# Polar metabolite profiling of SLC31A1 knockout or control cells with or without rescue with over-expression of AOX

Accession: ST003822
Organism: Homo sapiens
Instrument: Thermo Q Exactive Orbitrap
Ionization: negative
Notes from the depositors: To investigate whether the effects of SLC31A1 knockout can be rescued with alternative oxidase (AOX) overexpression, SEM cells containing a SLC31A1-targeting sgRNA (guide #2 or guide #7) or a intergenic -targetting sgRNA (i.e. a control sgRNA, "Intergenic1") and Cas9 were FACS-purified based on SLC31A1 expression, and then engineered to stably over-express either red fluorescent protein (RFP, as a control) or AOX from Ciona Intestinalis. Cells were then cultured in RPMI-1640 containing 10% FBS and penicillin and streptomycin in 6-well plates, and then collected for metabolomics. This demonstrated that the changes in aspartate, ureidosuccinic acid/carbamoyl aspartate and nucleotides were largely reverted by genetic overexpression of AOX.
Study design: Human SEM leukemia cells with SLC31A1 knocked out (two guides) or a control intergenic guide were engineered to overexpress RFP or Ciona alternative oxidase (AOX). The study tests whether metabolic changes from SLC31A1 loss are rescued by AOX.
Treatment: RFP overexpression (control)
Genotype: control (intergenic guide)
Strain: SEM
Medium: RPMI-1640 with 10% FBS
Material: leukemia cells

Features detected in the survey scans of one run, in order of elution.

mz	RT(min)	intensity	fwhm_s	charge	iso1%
96.977	17.33	1.0e5	9	-	-
254.919	17.36	1.1e5	79	-	-
127.004	17.39	4.4e5	8	-	-
96.970	17.39	3.5e5	21	-	-
111.009	17.41	5.8e5	23	-	-
244.906	17.41	1.1e5	31	-	-
310.878	17.41	9.8e4	14	-	-
350.871	17.44	8.0e4	9	-	-
416.842	17.46	7.3e4	7	-	-
94.993	17.49	2.7e5	118	-	-
128.035	17.51	8.6e5	15	-	-
127.004	17.51	5.5e5	6	1	6
80.012	17.51	4.0e5	6	-	-
120.972	17.51	8.8e4	82	-	-
140.036	17.54	1.0e5	337	-	-
80.965	17.57	5.5e5	183	-	-
134.986	17.57	7.1e4	9	-	-
127.004	17.59	4.4e5	7	-	-
129.031	17.59	1.4e5	355	-	-
944.029	17.59	1.1e5	6	-	-
767.753	17.59	9.9e4	6	-	-
86.025	17.59	8.6e4	334	-	-
99.009	17.62	5.3e5	127	-	-
789.745	17.62	7.1e4	6	-	-
825.064	17.64	1.0e5	10	-	-
286.891	17.66	6.6e5	22	-	-
111.009	17.66	6.4e5	34	-	-
873.719	17.66	8.7e4	9	-	-
226.018	17.69	1.6e6	76	-	-
109.041	17.69	2.0e5	440	-	-
115.004	17.69	1.6e5	10	-	-
417.863	17.69	8.2e4	7	-	-
392.856	17.71	5.0e5	10	-	-
79.865	17.71	2.5e5	6	-	-
188.931	17.71	2.2e5	10	-	-
354.860	17.71	2.2e5	9	-	-
878.217	17.71	2.2e5	6	-	-
163.015	17.71	2.0e5	9	-	-
394.853	17.71	1.8e5	15	-	-
586.819	17.71	1.3e5	23	-	-
641.778	17.71	9.9e4	4	-	-
334.947	17.71	7.9e4	6	-	-
661.778	17.71	7.6e4	4	-	-
246.898	17.73	6.7e5	23	-	-
167.961	17.74	4.1e5	37	-	-
112.988	17.74	2.7e5	7	-	-
162.905	17.74	2.7e5	6	-	-
248.895	17.74	2.5e5	20	-	-
103.413	17.74	1.9e5	9	-	-
140.934	17.74	1.8e5	26	-	-
335.931	17.74	1.6e5	7	-	-
286.974	17.74	1.2e5	4	-	-
439.863	17.74	1.2e5	6	-	-
284.958	17.74	1.1e5	4	-	-
199.955	17.74	1.0e5	7	-	-
180.926	17.76	6.9e5	29	-	-
147.963	17.76	4.7e5	38	-	-
803.074	17.76	2.5e5	7	-	-
227.022	17.76	2.4e5	30	-	-
270.961	17.76	2.1e5	8	-	-
171.139	17.76	1.8e5	340	-	-
182.989	17.76	1.8e5	12	-	-
648.120	17.76	1.4e5	15	-	-
375.871	17.76	1.3e5	3	-	-
228.014	17.76	1.2e5	4	-	-
697.109	17.76	1.0e5	4	-	-
564.794	17.76	8.5e4	12	-	-
481.857	17.76	7.8e4	6	-	-
288.888	17.78	2.2e5	16	-	-
540.821	17.78	1.0e5	12	-	-
352.863	17.79	5.2e5	23	-	-
789.744	17.79	4.7e5	6	-	-
673.800	17.79	4.5e5	16	-	-
294.921	17.79	4.4e5	12	-	-
726.781	17.79	3.7e5	19	-	-
754.424	17.79	3.5e5	7	-	-
574.822	17.79	2.2e5	23	-	-
73.978	17.79	2.0e5	7	-	-
979.348	17.79	1.7e5	15	-	-
76.200	17.79	1.7e5	6	-	-
228.951	17.79	1.5e5	32	-	-
256.237	17.79	1.4e5	3	-	-
587.852	17.79	1.2e5	13	-	-
392.939	17.79	1.2e5	4	-	-
559.324	17.79	1.1e5	7	-	-
123.004	17.79	1.1e5	12	-	-
262.919	17.79	1.0e5	4	-	-
246.981	17.79	9.0e4	16	-	-
469.854	17.79	8.8e4	7	-	-
620.816	17.81	3.7e5	14	-	-
334.930	17.81	1.5e5	29	-	-
294.932	17.81	1.2e5	31	-	-
441.865	17.81	1.6e6	25	-	-
163.964	17.81	1.2e6	34	-	-
480.853	17.81	1.1e6	26	-	-
860.053	17.81	7.9e5	19	-	-
614.805	17.81	6.5e5	23	-	-
402.885	17.81	6.5e5	26	-	-
772.752	17.81	6.4e5	20	-	-
163.994	17.81	6.4e5	40	-	-
228.920	17.81	6.3e5	34	-	-
228.942	17.81	5.5e5	28	-	-
825.231	17.81	5.4e5	20	-	-
845.731	17.81	4.1e5	19	-	-
400.841	17.81	4.1e5	28	-	-
127.004	17.81	3.3e5	4	-	-
334.913	17.81	3.1e5	23	-	-
230.948	17.81	2.9e5	16	-	-
220.919	17.81	2.9e5	4	-	-
70.313	17.81	2.0e5	10	-	-
667.287	17.81	1.8e5	6	-	-
96.977	17.81	1.8e5	31	-	-
454.853	17.81	1.6e5	10	-	-
285.990	17.81	1.4e5	9	-	-
72.535	17.81	1.4e5	18	-	-
70.312	17.81	1.3e5	10	-	-
102.990	17.81	1.3e5	12	-	-
400.658	17.81	1.2e5	11	-	-
87.974	17.81	1.2e5	9	-	-
466.859	17.81	1.1e5	23	-	-
523.866	17.81	1.0e5	9	-	-
122.932	17.81	9.9e4	9	-	-
509.842	17.81	8.1e4	7	-	-
489.854	17.83	3.0e5	20	-	-
272.922	17.84	1.3e6	31	-	-
190.955	17.84	1.3e6	34	-	-
230.936	17.84	1.2e6	29	-	-
825.734	17.84	1.2e6	25	1	44
164.978	17.84	1.2e6	38	-	-
362.892	17.84	9.7e5	26	-	-
950.694	17.84	9.0e5	22	-	-
683.444	17.84	8.5e5	19	-	-
295.406	17.84	6.5e5	23	-	-
124.002	17.84	6.0e5	18	-	-
792.247	17.84	5.7e5	23	-	-
760.760	17.84	4.9e5	12	-	-
706.785	17.84	3.6e5	18	-	-
182.923	17.84	3.0e5	19	-	-
832.747	17.84	2.9e5	16	-	-
813.741	17.84	2.6e5	7	-	-
315.402	17.84	2.5e5	3	-	-
803.409	17.84	2.5e5	6	-	-
103.413	17.84	2.4e5	9	-	-
661.451	17.84	2.4e5	3	-	-
228.947	17.84	2.1e5	29	-	-
122.025	17.84	2.0e5	9	-	-
82.973	17.84	2.0e5	29	-	-
228.841	17.84	1.9e5	14	-	-
372.894	17.84	1.5e5	17	-	-
101.989	17.84	1.5e5	10	-	-
611.816	17.84	1.5e5	15	-	-
684.113	17.84	1.4e5	12	-	-
334.735	17.84	1.1e5	25	-	-
256.927	17.85	1.2e6	30	-	-
484.851	17.85	8.5e5	25	-	-
547.828	17.85	7.5e5	26	-	-
375.923	17.85	5.8e5	26	-	-
228.956	17.85	2.0e5	35	-	-
580.814	17.85	1.9e5	18	-	-
387.880	17.85	1.4e5	19	-	-
254.930	17.85	1.0e5	28	-	-
184.968	17.86	1.7e6	37	-	-
877.714	17.86	1.6e6	20	-	-
277.925	17.86	1.3e6	27	-	-
312.915	17.86	1.3e6	30	-	-
864.725	17.86	1.1e6	22	1	37
772.251	17.86	6.4e5	22	-	-
873.384	17.86	5.5e5	22	-	-
739.763	17.86	5.3e5	23	-	-
91.639	17.86	5.1e5	13	-	-
686.782	17.86	4.9e5	22	-	-
845.231	17.86	4.0e5	20	-	-
134.973	17.86	3.9e5	35	-	-
185.976	17.86	3.8e5	37	-	-
458.827	17.86	3.2e5	19	-	-
165.974	17.86	3.0e5	19	-	-
378.886	17.86	2.4e5	18	-	-
311.939	17.86	2.3e5	12	-	-
363.887	17.86	2.3e5	25	-	-
527.330	17.86	1.6e5	18	2	71
804.243	17.86	1.4e5	6	-	-
306.922	17.86	1.2e5	17	-	-
559.324	17.86	1.2e5	4	-	-
322.888	17.86	1.2e5	6	-	-
305.920	17.86	9.4e4	10	-	-
522.864	17.88	8.7e5	23	-	-
400.911	17.88	1.9e5	29	-	-
441.895	17.88	1.1e5	15	-	-
227.948	17.88	1.6e6	25	-	-
402.872	17.88	1.2e6	26	1	18
507.836	17.88	1.1e6	26	1	49
719.267	17.88	1.0e6	16	2	83
164.964	17.88	9.5e5	34	-	-
526.829	17.88	9.1e5	16	1	13
442.866	17.88	8.2e5	25	-	-
296.908	17.88	7.9e5	30	-	-
560.318	17.88	6.9e5	19	-	-
244.963	17.88	6.0e5	25	-	-
408.884	17.88	5.9e5	8	-	-
895.375	17.88	5.3e5	20	-	-
